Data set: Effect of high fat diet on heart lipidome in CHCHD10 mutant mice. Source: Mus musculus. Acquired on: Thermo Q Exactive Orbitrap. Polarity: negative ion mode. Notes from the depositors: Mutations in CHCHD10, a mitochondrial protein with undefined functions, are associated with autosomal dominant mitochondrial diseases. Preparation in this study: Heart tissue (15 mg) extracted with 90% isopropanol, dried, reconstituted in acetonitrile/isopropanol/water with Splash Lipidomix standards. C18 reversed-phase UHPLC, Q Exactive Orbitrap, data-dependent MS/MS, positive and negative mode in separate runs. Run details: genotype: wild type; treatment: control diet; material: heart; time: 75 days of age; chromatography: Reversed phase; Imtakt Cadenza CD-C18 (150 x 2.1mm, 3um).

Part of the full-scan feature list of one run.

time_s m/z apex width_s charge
380 702.3211 3.1e5 10 1
380 618.3178 2.9e5 9 -
380 558.3132 1.5e5 7 1
380 1155.6813 1.2e5 6 1
380 764.2922 1.0e5 7 1
380 770.3078 9.6e4 7 -
380 718.2932 7.8e4 8 -
380 726.3540 7.5e4 8 -
380 1104.6838 6.7e4 5 -
380 242.1759 6.4e4 14 -
380 502.2938 6.2e4 8 -
381 980.6704 4.9e5 6 1
381 1041.6138 2.0e5 6 1
381 519.2660 5.2e4 7 -
381 1065.6480 5.0e4 9 -
381 928.0890 4.9e4 3 -
382 947.6111 1.8e5 8 1
382 536.2390 1.3e5 8 -
382 1048.6579 1.3e5 8 1
382 665.3600 8.6e4 11 -
382 604.2275 7.1e4 6 -
382 1015.6000 5.7e4 8 1
382 1058.6033 5.7e4 6 -
382 1109.6015 5.5e4 6 -
384 537.2564 5.3e5 8 1
384 905.5645 2.9e5 7 1
384 550.2558 2.0e5 8 1
384 927.5465 2.0e5 6 1
384 582.2365 1.4e5 8 1
384 510.2368 1.4e5 7 -
384 572.2377 1.3e5 8 -
384 650.2237 9.2e4 7 -
384 255.2323 6.3e4 8 -
384 552.2032 5.8e4 8 -
384 1032.5871 5.5e4 7 -
384 597.2001 4.8e4 7 -
384 512.2338 4.4e4 7 -
385 588.2533 3.2e5 8 1
385 619.3198 2.1e5 12 1
385 656.2408 1.0e5 8 1
385 605.2447 7.5e4 7 -
385 640.2256 5.8e4 7 -
385 553.2303 5.5e4 7 -
387 295.2277 1.8e5 9 1
387 319.2279 1.2e5 7 -
388 938.6243 2.7e5 6 1
388 393.2412 2.0e5 11 1
388 960.6057 1.5e5 6 1
388 582.3421 1.0e5 8 -
388 584.3575 8.5e4 8 1
389 615.2958 2.9e5 8 1
389 605.2970 2.7e5 8 1
389 543.2962 2.2e5 9 1
389 1006.6864 2.1e5 9 1
389 489.2769 1.8e5 6 1
389 689.3004 1.6e5 9 1
389 1013.7296 1.3e5 8 1
389 638.3043 1.3e5 8 1
389 1061.6505 1.2e5 6 1
389 586.2895 1.0e5 7 -
389 288.2920 9.5e4 6 -
389 1078.6405 9.5e4 5 1
389 1009.6405 8.7e4 5 -
389 531.3464 8.0e4 6 -
389 653.2519 7.3e4 5 -
389 673.2836 6.9e4 8 -
389 706.2907 6.4e4 7 -
389 1065.9941 6.0e4 18 -
389 757.2872 6.0e4 6 -
389 1113.6205 5.6e4 6 -
389 574.3169 5.5e4 8 -
389 695.9956 5.2e4 27 -
389 655.2509 5.0e4 8 -
391 583.3150 4.1e5 8 1
391 569.2966 2.5e5 7 -
391 970.6761 1.7e5 6 -
391 447.0925 1.4e5 7 1
391 637.2868 1.4e5 7 -
391 626.2658 1.3e5 7 1
391 585.2622 1.3e5 8 1
391 401.0864 1.2e5 7 -
391 1091.6408 1.1e5 5 -
391 1472.9629 9.7e4 5 -
391 611.2843 8.9e4 7 -
391 992.6594 8.8e4 7 -
391 931.5801 8.0e4 7 1
391 630.2624 7.8e4 11 -
391 650.9495 7.6e4 6 -
391 1002.5952 7.1e4 6 -
391 1074.6730 6.8e4 7 -
391 705.2747 6.7e4 8 -
391 833.3845 6.0e4 6 -
391 329.0469 5.5e4 8 -
391 265.1477 5.5e4 10 -
391 655.2935 5.4e4 9 -
391 632.2864 5.3e4 8 -
391 677.3648 5.2e4 6 -
391 602.8919 5.2e4 7 -
391 953.5604 4.5e4 8 -
391 568.2635 4.5e4 8 -
392 592.3618 3.7e5 9 1
392 552.3188 1.8e5 8 -
392 536.2529 1.6e5 8 -
392 1054.6086 1.6e5 7 -
392 598.2532 1.5e5 11 -
392 633.2684 1.2e5 7 -
392 631.2611 1.1e5 7 -
392 1071.5992 1.1e5 5 1
392 619.2217 9.2e4 8 -
392 483.3252 8.8e4 7 -
392 1084.5963 7.7e4 8 -
392 281.2482 7.5e4 9 -
392 626.2253 6.3e4 5 -
392 549.3087 6.0e4 7 -
392 698.2478 6.0e4 3 -
392 985.6144 5.1e4 5 -
392 548.3344 4.8e4 7 -
393 563.2720 5.2e5 9 1
393 957.5929 3.8e5 7 1
393 614.2687 3.1e5 12 1
393 576.2714 2.4e5 7 1
393 979.5773 2.2e5 7 1
393 608.2523 1.7e5 9 1
393 562.2548 1.5e5 11 -
393 504.3095 1.2e5 8 -
393 682.2563 9.0e4 12 -
393 963.6321 8.3e4 5 -
393 578.2186 7.9e4 8 -
393 999.6414 7.1e4 8 1
393 555.3502 4.7e4 10 -
394 683.2830 1.7e5 14 -
394 676.2394 8.8e4 9 -
394 623.2179 7.6e4 9 -
394 579.2457 7.1e4 8 -
394 231.0872 7.1e4 9 -
394 1116.5747 5.2e4 6 -
394 538.2498 5.1e4 7 -
394 663.2907 4.8e4 6 -
394 279.0718 4.5e4 8 -
395 464.3146 2.7e5 8 1
395 231.9315 2.1e5 43 -
395 1107.6477 1.9e5 7 1
395 698.2381 1.6e5 6 1
395 957.6366 1.5e5 6 1
395 1085.6651 1.4e5 7 1
395 608.2965 5.1e4 6 -
395 688.2080 4.8e4 6 -
395 1185.5747 4.5e4 7 -
396 592.3240 3.2e5 8 1
396 1100.6030 2.3e5 7 1
396 719.2793 1.8e5 8 1
396 1078.6598 1.2e5 5 -
396 1221.6296 1.1e5 7 1
396 660.3117 9.9e4 9 1
396 514.3066 8.3e4 9 -
396 576.3081 7.5e4 8 -
396 248.9217 5.8e4 11 -
396 1168.5906 4.6e4 6 -
398 684.2989 3.5e5 9 1
398 1199.6483 2.1e5 6 1
398 657.2794 1.4e5 8 -
398 729.2784 1.2e5 9 1
398 797.2659 8.2e4 7 -
398 787.2673 4.7e4 8 -
399 735.2958 3.3e5 8 1
399 751.2691 1.0e5 9 -
399 803.2826 9.5e4 8 1
399 752.2866 8.5e4 6 -
399 580.3617 6.2e4 8 -
399 511.3047 5.8e4 7 -
399 819.2558 5.1e4 8 -
399 1094.6535 4.7e4 6 1
400 557.3628 5.4e4 6 1
401 671.2679 1.1e5 7 1
401 595.3194 4.9e4 8 -
402 681.2969 1.7e5 8 1
403 459.2946 6.5e4 36 -
403 618.3400 4.5e4 8 1
405 526.3522 5.0e5 8 1
405 550.3521 4.4e5 8 1
405 390.2687 3.6e5 7 1
405 548.3028 1.0e5 7 -
406 504.3100 1.4e5 14 1
406 621.3357 9.1e4 11 -
406 594.3409 7.3e4 11 1
407 622.3365 1.2e5 10 1
407 571.3374 4.6e4 8 1
412 620.3584 8.9e4 10 1
413 552.3676 3.2e5 8 1
413 534.2612 1.8e5 8 1
413 580.3623 8.0e4 8 1
413 624.2298 6.2e4 10 1
413 702.2167 5.0e4 8 1
414 521.2615 4.5e5 10 1
414 572.2587 3.8e5 8 1
414 579.2921 2.0e5 8 1
414 873.5750 1.9e5 6 1
414 895.5570 1.6e5 7 1
414 566.2417 1.4e5 8 1
414 556.2433 1.4e5 10 1
